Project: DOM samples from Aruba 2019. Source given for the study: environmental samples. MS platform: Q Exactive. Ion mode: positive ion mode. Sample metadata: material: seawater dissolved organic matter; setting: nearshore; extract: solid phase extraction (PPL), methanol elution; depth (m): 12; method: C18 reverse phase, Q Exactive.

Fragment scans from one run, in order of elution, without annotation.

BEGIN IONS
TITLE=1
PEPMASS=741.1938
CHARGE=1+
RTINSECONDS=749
91.0579 40
149.0448 22
167.0556 35
221.0856 6
225.0426 11
227.0235 4
239.0947 14
262.0592 3
268.9776 3
281.0513 11
283.0287 7
285.0096 7
299.0616 100
324.9851 4
341.0157 4
344.9759 18
355.0727 5
359.0289 31
376.8789 4
415.0369 11
429.0876 7
559.4795 4
END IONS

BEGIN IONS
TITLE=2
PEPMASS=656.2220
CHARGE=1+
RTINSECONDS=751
91.0579 14
149.0449 18
167.0555 22
221.0847 2
223.0638 3
225.0428 4
239.0947 6
243.0867 3
281.0507 14
283.0297 5
299.0617 100
299.0903 4
344.9763 19
359.0271 8
415.0362 14
503.1069 8
END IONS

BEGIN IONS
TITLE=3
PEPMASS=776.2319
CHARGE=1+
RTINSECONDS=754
91.0579 70
114.0737 5
149.0446 20
167.0555 23
223.0637 29
225.0429 27
227.0221 6
268.9785 20
281.0512 11
283.0305 7
285.0096 61
297.0820 8
299.0617 90
303.0204 10
341.0190 8
342.9969 6
355.0699 100
359.0282 60
371.1010 24
373.0817 10
429.0887 26
445.1204 6
END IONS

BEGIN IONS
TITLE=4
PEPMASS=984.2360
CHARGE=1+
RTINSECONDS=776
91.0579 100
149.0449 35
167.0555 68
221.0847 8
223.0638 9
225.0422 23
239.0942 24
268.9786 9
281.0521 11
285.0088 32
299.0615 61
303.0205 8
344.9768 18
355.0704 51
359.0283 36
371.1012 11
415.0392 9
418.9953 41
429.0906 11
475.0034 15
489.0552 7
563.0751 9
END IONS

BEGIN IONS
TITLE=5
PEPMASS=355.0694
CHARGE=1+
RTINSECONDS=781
82.9455 18
90.9770 16
91.0579 100
93.0371 5
99.0802 2
114.0735 3
158.9647 7
268.9782 29
285.0095 84
303.0209 27
355.0701 79
END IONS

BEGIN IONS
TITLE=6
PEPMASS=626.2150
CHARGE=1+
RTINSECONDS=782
91.0578 65
114.0735 3
149.0450 7
167.0555 11
223.0636 43
225.0428 36
227.0219 10
266.9994 3
268.9786 17
281.0514 11
283.0294 5
285.0096 56
297.0825 6
299.0615 69
303.0202 10
341.0184 3
342.9964 3
355.0698 100
359.0282 40
371.1010 25
373.0807 11
429.0884 13
END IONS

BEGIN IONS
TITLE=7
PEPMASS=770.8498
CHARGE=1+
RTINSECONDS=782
90.9771 30
158.9642 40
223.9358 2
226.9513 100
294.9394 5
362.9271 18
430.9159 10
END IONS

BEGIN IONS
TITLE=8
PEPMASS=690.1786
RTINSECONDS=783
91.0578 68
93.0547 11
223.0631 17
224.0644 9
225.0429 11
225.0625 14
227.0411 14
285.0081 17
286.0084 19
287.0071 32
299.0605 22
300.0608 16
301.0584 41
302.0606 11
303.0588 9
355.0685 32
356.0709 27
357.0677 100
358.0684 39
359.0659 47
373.1009 17
375.0820 15
END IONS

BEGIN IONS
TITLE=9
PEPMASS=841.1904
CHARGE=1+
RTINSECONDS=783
90.9771 42
143.0671 3
158.9641 51
159.9677 5
160.9686 8
184.1685 3
213.9364 3
226.9514 100
227.9556 9
228.9559 26
362.9269 7
364.9315 8
430.9143 5
432.9169 4
841.1909 26
END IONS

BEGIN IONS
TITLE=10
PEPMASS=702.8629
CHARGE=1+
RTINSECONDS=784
90.9771 27
91.9542 3
158.9521 3
158.9642 27
203.1052 2
226.9514 100
294.9388 3
362.9263 21
430.9150 4
END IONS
